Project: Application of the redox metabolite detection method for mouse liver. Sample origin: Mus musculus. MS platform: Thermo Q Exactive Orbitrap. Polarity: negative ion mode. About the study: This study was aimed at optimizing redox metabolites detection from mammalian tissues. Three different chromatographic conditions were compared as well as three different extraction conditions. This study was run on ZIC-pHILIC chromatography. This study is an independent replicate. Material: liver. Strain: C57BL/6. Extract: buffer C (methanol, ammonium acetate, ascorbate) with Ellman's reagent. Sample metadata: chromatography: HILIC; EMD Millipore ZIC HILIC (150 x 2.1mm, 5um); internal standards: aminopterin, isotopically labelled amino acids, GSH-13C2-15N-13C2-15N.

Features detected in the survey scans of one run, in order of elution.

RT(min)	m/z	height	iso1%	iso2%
5.28	83.025	4.2e4	-	-
5.28	311.297	3.4e4	-	-
5.28	146.046	3.3e4	-	-
5.30	157.013	1.9e5	-	-
5.30	275.004	7.0e4	-	-
5.30	250.145	6.3e4	-	-
5.30	217.036	6.2e4	-	-
5.30	185.082	5.6e4	-	-
5.30	122.034	5.0e4	-	-
5.30	255.033	4.5e4	-	-
5.30	123.020	3.5e4	-	-
5.30	301.057	3.4e4	-	-
5.30	576.919	3.3e4	-	-
5.33	220.147	6.1e4	-	-
5.33	162.958	5.2e4	-	-
5.33	856.890	5.1e4	-	-
5.33	458.904	3.9e4	-	-
5.35	147.030	3.4e5	-	-
5.35	130.931	6.4e4	-	-
5.35	245.048	5.7e4	-	-
5.35	270.976	3.9e4	-	-
5.35	221.182	3.8e4	-	-
5.35	235.083	3.7e4	-	-
5.38	89.002	1.0e5	-	-
5.38	122.968	7.6e4	-	-
5.38	231.014	5.3e4	-	-
5.38	146.025	4.6e4	-	-
5.38	226.018	3.3e4	-	-
5.40	89.030	1.1e5	-	-
5.40	235.122	8.4e4	-	-
5.40	431.588	6.7e4	-	-
5.40	198.955	4.1e4	-	-
5.40	283.256	3.9e4	-	-
5.40	123.009	3.5e4	-	-
5.43	129.019	4.0e5	-	-
5.43	340.204	7.8e4	-	-
5.43	99.009	7.1e4	-	-
5.43	112.041	6.4e4	-	-
5.43	305.213	5.6e4	-	-
5.43	106.041	5.2e4	-	-
5.43	117.056	4.5e4	-	-
5.43	337.206	3.8e4	-	-
5.43	270.976	3.4e4	-	-
5.45	276.988	4.1e5	-	-
5.45	793.942	3.8e5	-	-
5.45	261.980	3.5e5	-	-
5.45	598.976	2.9e5	-	-
5.45	98.743	2.4e5	-	-
5.45	232.974	2.3e5	-	-
5.45	321.985	2.0e5	-	-
5.45	531.943	1.9e5	19	-
5.45	242.982	1.9e5	-	-
5.45	213.992	1.8e5	-	-
5.45	227.005	1.7e5	-	-
5.45	115.021	1.5e5	-	-
5.45	398.956	1.2e5	-	-
5.45	351.979	1.2e5	-	-
5.45	131.036	1.2e5	-	-
5.45	124.994	1.2e5	-	-
5.45	87.884	1.1e5	-	-
5.45	135.986	1.0e5	-	-
5.45	118.041	9.7e4	-	-
5.45	107.025	9.0e4	-	-
5.45	245.016	9.0e4	-	-
5.45	203.995	8.7e4	-	-
5.45	352.971	8.0e4	-	-
5.45	233.982	7.8e4	-	-
5.45	230.982	7.5e4	-	-
5.45	289.037	7.4e4	-	-
5.45	89.034	6.8e4	-	-
5.45	261.973	6.5e4	-	-
5.45	396.934	6.4e4	-	-
5.45	122.025	5.8e4	-	-
5.45	277.976	5.6e4	-	-
5.45	244.974	5.5e4	-	-
5.45	277.944	4.9e4	-	-
5.45	301.012	4.6e4	-	-
5.45	145.124	4.2e4	-	-
5.45	490.954	3.8e4	-	-
5.45	142.051	3.6e4	-	-
5.45	297.244	3.6e4	-	-
5.45	414.096	3.3e4	-	-
5.45	245.982	3.3e4	-	-
5.48	258.921	4.2e4	-	-
5.48	248.021	4.0e4	-	-
5.48	116.080	3.8e4	-	-
5.48	229.016	3.3e4	-	-
5.50	522.912	4.8e4	-	-
5.50	155.072	3.9e4	-	-
5.50	255.033	3.9e4	-	-
5.50	109.942	3.6e4	-	-
5.50	459.601	3.2e4	-	-
5.53	396.971	3.9e5	-	-
5.53	99.009	8.0e4	-	-
5.53	181.992	4.2e4	-	-
5.53	276.932	3.9e4	-	-
5.53	204.088	3.8e4	-	-
5.53	114.020	3.6e4	-	-
5.53	228.932	3.4e4	-	-
5.53	154.015	3.3e4	-	-
5.55	129.020	3.9e5	-	-
5.55	456.940	1.1e5	27	-
5.55	220.147	4.4e4	-	-
5.55	152.036	3.3e4	-	-
5.58	130.093	6.0e4	-	-
5.58	257.996	5.1e4	-	-
5.58	188.940	4.5e4	-	-
5.58	116.929	4.1e4	-	-
5.58	131.085	3.7e4	-	-
5.60	184.938	4.0e4	-	-
5.62	531.944	9.2e4	-	-
5.63	150.002	1.5e5	-	-
5.63	398.957	7.7e4	-	-
5.63	123.057	4.3e4	-	-
5.63	395.008	3.9e4	-	-
5.63	662.125	3.8e4	-	-
5.63	199.098	3.6e4	-	-
5.63	257.240	3.5e4	-	-
5.63	221.182	3.5e4	-	-
5.63	279.109	3.4e4	-	-
5.63	122.033	3.4e4	-	-
5.65	167.005	1.2e5	-	-
5.65	386.974	1.2e5	-	-
5.65	253.093	9.7e4	-	-
5.65	232.006	4.6e4	-	-
5.65	556.327	4.1e4	-	-
5.65	760.969	3.8e4	-	-
5.65	196.011	3.3e4	-	-
5.68	275.004	2.3e5	6	-
5.68	241.021	2.1e5	-	-
5.68	152.002	8.7e4	-	-
5.70	459.601	3.5e4	-	-
5.73	197.031	1.1e5	-	-
5.73	177.041	1.0e5	-	-
5.73	782.951	7.3e4	-	-
5.73	242.024	3.5e4	-	-
5.75	230.011	4.8e5	-	-
5.75	123.999	3.0e5	-	-
5.75	321.001	2.2e5	15	-
5.75	165.997	1.5e5	-	-
5.75	275.996	1.3e5	-	-
5.75	182.989	3.7e4	-	-
5.75	123.015	3.6e4	-	-
5.78	367.991	9.0e4	-	-
5.80	620.066	3.3e4	-	-
5.83	233.030	9.2e4	-	-
5.83	198.955	5.1e4	-	-
5.83	351.979	4.7e4	-	-
5.83	364.968	4.1e4	-	-
5.85	131.036	5.9e4	-	-
5.85	132.982	4.2e4	-	-
5.85	230.115	4.0e4	-	-
5.85	568.108	3.7e4	-	-
5.88	205.065	1.1e5	-	-
5.88	116.035	1.1e5	-	-
5.88	598.082	1.0e5	32	-
5.88	163.025	5.9e4	-	-
5.88	93.010	4.4e4	-	-
5.88	127.077	4.1e4	-	-
5.88	355.053	3.4e4	-	-
5.88	154.943	3.2e4	-	-
5.88	174.013	3.2e4	-	-
5.90	217.083	4.5e5	9	-
5.90	142.998	1.0e5	-	-
5.90	239.140	5.4e4	-	-
5.90	556.328	4.5e4	-	-
5.90	329.049	3.8e4	-	-
5.90	199.010	3.4e4	-	-
5.90	231.099	3.3e4	-	-
5.92	203.542	3.7e5	16	-
5.92	308.981	2.8e5	-	-
5.92	394.945	1.9e5	-	-
5.92	114.936	1.5e5	-	-
5.92	119.035	1.0e5	-	-
5.92	586.994	8.8e4	-	-
5.92	394.931	8.8e4	-	-
5.92	398.968	8.1e4	-	-
5.92	155.010	7.3e4	-	-
5.92	531.944	5.8e4	-	-
5.92	204.540	5.5e4	-	-
5.92	146.025	5.1e4	-	-
5.92	176.093	4.3e4	-	-
5.92	109.942	4.1e4	-	-
5.92	557.138	4.1e4	-	-
5.92	223.134	3.7e4	-	-
5.92	327.180	3.6e4	-	-
5.92	248.973	3.3e4	-	-
5.92	269.212	3.3e4	-	-
5.94	289.056	2.4e5	-	-
5.94	410.087	5.1e4	-	-
5.94	351.057	4.5e4	-	-
5.95	126.905	2.4e5	-	-
5.95	204.087	2.4e5	-	-
5.95	320.063	1.6e5	14	-
5.95	129.039	1.2e5	-	-
5.95	302.052	1.2e5	-	-
5.95	215.838	9.7e4	-	-
5.95	148.044	9.4e4	-	-
5.95	147.066	8.7e4	-	-
5.95	268.070	8.4e4	-	-
